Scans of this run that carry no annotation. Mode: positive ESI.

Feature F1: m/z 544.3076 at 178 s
102.054, 25
198.123, 36
203.776, 34
217.087, 31
258.144, 38
326.178, 29
333.118, 30
368.868, 31
368.956, 43
375.198, 29
379.413, 30
386.114, 38
391.239, 27
391.341, 38
395.480, 35
408.165, 37
416.221, 26
428.850, 27
434.180, 39
446.076, 30
446.862, 28
451.483, 100
451.521, 29
460.797, 27
464.873, 28
466.811, 30
474.709, 37
480.477, 34
490.755, 27
498.496, 35
499.264, 29
502.523, 36
507.497, 49
526.258, 26
526.509, 30
541.250, 28

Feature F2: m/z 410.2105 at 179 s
97.107, 51
105.052, 42
109.061, 40
120.080, 79
129.104, 40
129.127, 45
148.058, 53
155.085, 54
159.089, 89
175.115, 42
184.077, 46
190.069, 40
196.941, 53
202.068, 43
210.053, 42
212.067, 46
219.096, 44
227.177, 41
230.079, 100
231.085, 48
236.064, 42
244.154, 38
247.103, 60
272.121, 48
288.135, 47
300.121, 39
300.155, 41
305.110, 45
323.224, 38
323.651, 54
345.169, 38
350.168, 46
370.875, 38
373.144, 39
385.180, 38
403.661, 40

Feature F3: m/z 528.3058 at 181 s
64.092, 43
110.074, 63
130.071, 34
143.118, 51
153.132, 39
155.078, 49
168.204, 37
171.111, 55
197.125, 32
199.175, 66
239.154, 42
246.190, 31
254.152, 44
257.872, 44
271.927, 54
294.134, 41
302.143, 100
303.136, 43
308.901, 54
313.216, 31
332.081, 33
373.143, 47
376.223, 38
376.463, 52
376.856, 84
377.223, 39
379.293, 33
398.169, 36
407.474, 38
411.164, 32
437.202, 31
443.157, 43
445.173, 35
451.820, 43
455.327, 39
479.317, 40

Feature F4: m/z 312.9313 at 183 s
80.019, 38
110.070, 51
120.081, 42
123.043, 46
149.057, 36
175.118, 37
178.955, 44
196.218, 49
198.919, 50
199.107, 40
199.969, 56
202.028, 50
215.890, 72
220.092, 37
223.050, 41
223.939, 49
232.138, 43
232.905, 42
232.966, 54
238.103, 47
240.102, 43
242.135, 60
253.063, 48
258.904, 60
262.895, 52
269.927, 61
276.904, 100
278.905, 42
279.902, 40
284.074, 56
287.176, 37
288.908, 37
294.918, 76
295.919, 69
296.913, 42
299.897, 58

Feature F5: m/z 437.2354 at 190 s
96.049, 33
99.886, 49
112.085, 41
113.070, 27
116.076, 29
124.111, 33
129.099, 35
129.883, 29
132.024, 37
150.122, 36
158.089, 28
173.055, 30
213.160, 28
214.096, 33
217.096, 43
240.081, 27
241.148, 42
250.154, 29
253.117, 47
253.915, 37
259.097, 38
282.096, 28
295.179, 33
310.077, 41
326.160, 28
326.940, 35
342.098, 27
347.890, 35
360.859, 33
368.891, 35
370.883, 41
375.213, 31
390.374, 36
396.893, 38
420.163, 40
437.237, 100

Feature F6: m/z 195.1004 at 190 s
69.948, 18
98.877, 22
98.974, 30
109.067, 21
120.951, 27
133.976, 22
134.899, 18
134.944, 35
138.950, 20
138.954, 17
138.963, 29
141.946, 21
152.953, 20
155.058, 17
156.956, 27
156.961, 27
156.971, 26
158.984, 21
173.003, 30
174.973, 100
176.980, 35
186.942, 22

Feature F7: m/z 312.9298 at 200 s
107.084, 42
130.075, 29
143.096, 55
178.877, 40
189.090, 31
195.097, 43
206.076, 29
224.925, 27
232.936, 21
238.893, 23
242.153, 46
243.151, 33
244.828, 23
248.947, 38
253.924, 37
259.802, 32
260.107, 43
264.905, 39
266.912, 33
268.947, 36
269.927, 43
271.085, 32
273.889, 44
276.026, 51
276.907, 42
278.891, 28
289.910, 32
290.896, 58
294.145, 36
294.919, 100
295.910, 40
296.919, 38
302.904, 21
304.131, 49
306.933, 47
309.041, 28

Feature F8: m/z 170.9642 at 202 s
108.990, 21
114.045, 21
116.929, 49
118.928, 17
130.062, 15
131.000, 28
133.980, 26
134.942, 100
136.979, 19
142.984, 26
150.057, 25
152.956, 23
153.007, 26
153.950, 24
155.048, 4
155.073, 19
156.048, 20
163.054, 26

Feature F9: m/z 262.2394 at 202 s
83.047, 27
120.024, 68
120.083, 45
147.930, 60
156.170, 46
156.991, 32
160.913, 40
171.090, 40
175.167, 51
182.938, 45
196.907, 61
196.943, 38
198.039, 22
199.126, 33
200.927, 89
201.920, 42
210.927, 38
216.941, 100
217.943, 40
218.928, 28
221.937, 41
226.886, 27
232.150, 45
234.949, 37
238.948, 34
240.090, 60
251.846, 34
252.964, 34
253.905, 42

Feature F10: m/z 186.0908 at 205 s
89.951, 30
97.957, 71
97.989, 30
106.962, 40
115.967, 61
118.937, 28
120.924, 25
120.954, 62
121.040, 6
122.968, 33
124.968, 23
125.948, 31
125.973, 27
133.977, 100
134.947, 27
134.980, 36
135.975, 24
138.968, 47
142.985, 36
144.982, 28
151.004, 35
152.953, 25
156.976, 65
157.900, 18
158.975, 30
163.966, 29
164.960, 22
172.971, 41
174.975, 23
175.987, 25
176.982, 27

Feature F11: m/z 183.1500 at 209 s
88.952, 34
97.959, 43
97.989, 39
106.965, 38
115.969, 48
116.948, 42
120.950, 23
124.973, 56
126.968, 15
133.000, 47
133.946, 25
133.982, 90
134.940, 31
134.980, 100
136.956, 50
142.981, 37
143.985, 51
152.960, 38
156.961, 36
156.984, 36
157.957, 37
164.970, 48
172.971, 36
174.983, 35

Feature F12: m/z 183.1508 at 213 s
97.955, 52
97.969, 48
97.991, 23
101.950, 35
106.963, 59
115.970, 100
116.971, 13
117.956, 20
120.954, 46
122.968, 26
124.970, 39
126.968, 26
133.889, 42
133.978, 70
134.941, 19
138.961, 60
141.982, 19
142.884, 15
142.981, 29
145.941, 25
152.953, 56
156.976, 18
174.962, 7
174.986, 30

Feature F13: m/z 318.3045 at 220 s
91.929, 54
122.946, 24
138.869, 5
156.070, 47
170.971, 53
173.063, 43
191.937, 40
196.924, 49
205.914, 45
208.209, 40
213.073, 46
216.972, 41
221.919, 49
226.174, 28
234.895, 38
254.885, 49
256.264, 100
256.883, 48
257.263, 33
258.912, 39
260.900, 34
263.124, 40
278.902, 53
294.926, 43
296.921, 12
297.899, 44
298.142, 38
311.961, 34
318.302, 40

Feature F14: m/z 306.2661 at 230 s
87.099, 45
129.005, 34
132.102, 42
134.945, 48
137.042, 33
156.172, 41
158.926, 42
166.909, 26
169.958, 28
198.989, 30
200.197, 38
200.885, 30
201.200, 25
203.078, 19
204.057, 52
204.885, 35
228.874, 26
230.921, 25
233.148, 34
244.226, 100
245.232, 34
253.075, 24
258.099, 26
263.898, 34

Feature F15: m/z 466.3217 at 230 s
174.989, 35
178.059, 34
183.113, 49
185.129, 38
195.962, 49
198.145, 39
200.152, 40
200.200, 35
210.108, 43
225.161, 40
227.148, 54
228.149, 85
228.179, 49
232.933, 39
241.198, 31
249.167, 41
257.167, 46
267.199, 31
277.194, 30
281.185, 30
290.889, 44
302.174, 42
302.890, 49
304.093, 39
309.247, 44
319.239, 100
354.873, 30
355.124, 29
357.666, 42
372.878, 32
400.845, 43
412.284, 63
428.861, 42
429.864, 36
430.850, 36
433.252, 33

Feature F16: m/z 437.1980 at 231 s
101.136, 36
122.068, 41
125.133, 39
138.089, 35
163.871, 35
175.115, 53
194.110, 23
212.145, 35
215.105, 40
279.114, 36
282.862, 31
292.149, 42
299.900, 28
303.122, 42
305.131, 36
306.233, 28
310.918, 31
314.855, 42
317.199, 35
322.689, 23
330.391, 42
335.840, 37
352.876, 47
356.257, 26
359.275, 34
360.851, 36
360.958, 34
361.956, 24
362.869, 35
374.840, 32
386.896, 38
390.850, 19
393.272, 23
393.820, 28
416.849, 32
437.196, 100

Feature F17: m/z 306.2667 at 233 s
102.091, 21
103.059, 22
108.060, 21
114.092, 22
132.101, 78
146.117, 23
147.077, 19
147.116, 19
156.179, 27
174.833, 23
182.191, 40
200.201, 66
201.203, 21
205.130, 22
212.925, 42
213.878, 24
218.210, 22
218.901, 19
221.111, 24
227.921, 20
230.921, 21
232.857, 26
234.946, 20
237.873, 23
239.874, 20
244.226, 100
245.225, 18
245.903, 22
251.910, 29
263.900, 18
264.915, 31
265.903, 27
291.038, 25
292.057, 23
299.900, 24
306.267, 24

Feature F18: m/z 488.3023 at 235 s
116.068, 46
119.085, 46
165.067, 31
231.112, 65
259.116, 48
273.122, 53
277.193, 44
289.111, 60
302.911, 41
314.862, 33
315.091, 44
331.089, 45
332.872, 31
333.692, 35
339.659, 39
350.872, 43
356.298, 36
368.879, 35
376.289, 37
392.826, 35
398.848, 43
410.133, 29
410.681, 35
413.131, 44
418.838, 40
424.827, 28
428.856, 40
429.848, 37
446.866, 53
448.882, 28
453.974, 30
455.170, 34
456.262, 29
459.198, 37
470.300, 44
488.296, 100

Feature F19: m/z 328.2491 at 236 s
97.989, 26
100.075, 13
125.066, 28
151.097, 17
154.121, 19
154.935, 14
172.007, 21
187.906, 7
210.131, 20
215.061, 26
219.164, 3
226.979, 11
260.910, 18
263.945, 3
264.126, 22
269.917, 30
276.919, 22
282.878, 20
284.222, 16
290.133, 22
299.907, 29
299.952, 17
302.904, 14
317.203, 20
323.239, 6
328.248, 100

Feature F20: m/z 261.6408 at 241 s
103.049, 37
108.043, 32
124.116, 37
133.983, 53
149.059, 31
156.999, 42
162.007, 39
164.978, 41
170.960, 33
173.044, 19
174.960, 36
190.936, 58
195.904, 44
197.919, 20
199.958, 27
200.207, 49
200.923, 33
200.992, 39
201.926, 30
205.144, 62
206.912, 41
218.962, 35
226.922, 41
228.233, 48
228.916, 38
231.088, 41
234.950, 65
235.957, 33
236.954, 43
242.243, 41
244.937, 100
250.900, 41
254.946, 28

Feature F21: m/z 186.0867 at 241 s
52.900, 35
97.957, 48
97.992, 28
98.956, 30
104.958, 28
106.963, 24
115.971, 37
116.966, 23
122.955, 20
124.972, 32
133.977, 37
134.943, 20
138.964, 37
142.983, 100
151.985, 28
152.955, 27
156.969, 37
165.998, 21
170.963, 21
171.979, 15
176.981, 25

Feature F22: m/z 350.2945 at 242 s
127.049, 37
130.112, 46
132.104, 56
141.965, 51
146.125, 52
151.035, 28
153.026, 40
184.205, 38
190.139, 29
194.903, 37
200.206, 43
212.925, 65
214.105, 43
218.984, 46
220.074, 44
227.045, 38
239.034, 42
239.092, 32
244.229, 100
245.161, 40
258.243, 29
272.189, 42
274.893, 49
278.878, 31
284.879, 31
285.171, 39
291.897, 49
297.878, 43
299.125, 33
303.364, 41
305.057, 53
306.922, 27
317.135, 28
324.201, 28
334.234, 49
350.291, 95

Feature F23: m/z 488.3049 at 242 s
171.067, 50
220.931, 43
321.921, 37
332.863, 40
332.893, 29
333.202, 13
333.398, 37
335.154, 43
335.996, 16
336.872, 34
350.872, 43
356.873, 47
368.876, 51
369.885, 37
373.897, 41
374.813, 27
374.866, 43
386.895, 33
388.874, 27
392.703, 16
392.857, 37
393.812, 35
396.861, 32
401.271, 26
410.849, 56
413.273, 37
416.850, 37
428.850, 100
429.845, 36
432.271, 30
447.859, 47
452.272, 33
457.179, 31
472.250, 35
479.404, 33
486.753, 50

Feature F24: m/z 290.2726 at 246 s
106.082, 33
130.087, 12
146.119, 39
146.136, 28
186.934, 26
191.907, 30
193.066, 23
193.868, 19
196.924, 29
197.155, 22
201.912, 42
207.263, 32
210.953, 29
211.997, 21
213.157, 31
213.927, 26
228.225, 100
230.930, 30
234.946, 29
237.934, 35
237.965, 45
239.062, 33
242.924, 29
248.922, 27
250.192, 35
250.859, 19
253.933, 30
260.917, 33
270.283, 29
272.255, 19
273.898, 19
274.247, 18
288.292, 30

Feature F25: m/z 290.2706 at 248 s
106.085, 43
119.087, 49
140.142, 53
145.895, 45
150.113, 47
156.884, 44
158.923, 28
171.903, 54
174.899, 34
183.006, 61
184.205, 57
192.903, 44
196.921, 55
202.220, 66
205.121, 38
206.900, 55
219.942, 48
221.863, 49
228.230, 100
234.956, 40
235.945, 58
246.899, 16
247.960, 23
251.228, 45
259.895, 83
260.919, 56
268.895, 43
274.139, 73
274.979, 32
290.272, 56

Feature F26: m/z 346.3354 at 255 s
91.058, 26
105.072, 27
138.061, 27
150.018, 21
151.087, 21
154.904, 3
176.894, 21
178.873, 38
184.883, 29
210.128, 18
224.237, 22
226.090, 14
242.931, 34
244.225, 26
254.933, 10
256.259, 28
257.985, 26
258.851, 23
260.133, 21
262.145, 34
272.164, 32
275.970, 21
277.814, 6
280.922, 30
284.292, 100
284.332, 8
285.298, 19
285.773, 12
299.126, 24
304.117, 25
320.930, 40
327.138, 30
328.348, 24
329.123, 20

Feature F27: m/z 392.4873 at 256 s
125.008, 12
147.906, 12
149.025, 13
150.133, 9
194.987, 9
195.117, 9
195.977, 10
196.983, 23
209.074, 9
224.014, 13
230.019, 51
231.016, 100
232.014, 60
233.024, 11
257.892, 12
269.901, 9
273.149, 9
276.882, 26
278.882, 46
281.883, 10
321.940, 39
322.949, 13
323.944, 43
324.938, 9
325.938, 13
325.988, 11
329.171, 11
331.231, 10
339.400, 9
357.859, 9
361.870, 11
366.337, 11
372.926, 16
374.938, 22
377.932, 9
390.356, 26

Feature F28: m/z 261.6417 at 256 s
107.002, 39
122.986, 35
130.062, 33
135.075, 35
143.094, 45
144.002, 71
150.057, 43
154.999, 28
172.993, 26
174.905, 37
178.873, 23
178.923, 27
180.950, 42
191.949, 47
200.924, 37
201.924, 22
210.962, 29
216.967, 25
218.929, 92
219.082, 31
223.104, 40
225.896, 29
226.019, 35
226.926, 32
230.934, 28
232.918, 30
236.911, 34
236.954, 44
237.947, 33
242.947, 44
244.089, 38
244.934, 100
246.903, 22
249.944, 32
253.136, 42
254.940, 34

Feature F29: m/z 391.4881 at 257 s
102.073, 15
103.072, 11
149.018, 12
199.955, 12
230.016, 47
231.016, 100
232.010, 24
236.951, 12
238.011, 15
240.016, 13
253.715, 12
272.892, 10
276.881, 14
278.883, 10
280.882, 26
286.839, 12
292.884, 10
294.950, 14
300.200, 12
313.917, 10
319.143, 11
320.894, 13
321.947, 11
323.939, 24
323.972, 12
325.909, 15
327.388, 14
328.355, 10
335.952, 11
336.892, 11
347.920, 11
356.887, 11
371.351, 15
376.752, 14
376.922, 10
389.247, 20

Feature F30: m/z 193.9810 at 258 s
89.919, 17
116.930, 26
125.093, 30
132.990, 21
134.939, 100
161.105, 27
166.997, 29
177.089, 17
186.936, 19

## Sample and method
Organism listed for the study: Bryozoan and Tunicates
MS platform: maXis
Preparation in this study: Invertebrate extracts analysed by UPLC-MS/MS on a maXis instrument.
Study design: Extracts of bryozoan and tunicate invertebrates from a reef were profiled by UPLC-MS/MS for molecular networking.
This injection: material: invertebrate extract (bryozoan or tunicate); method: UPLC-MS/MS, maXis
Data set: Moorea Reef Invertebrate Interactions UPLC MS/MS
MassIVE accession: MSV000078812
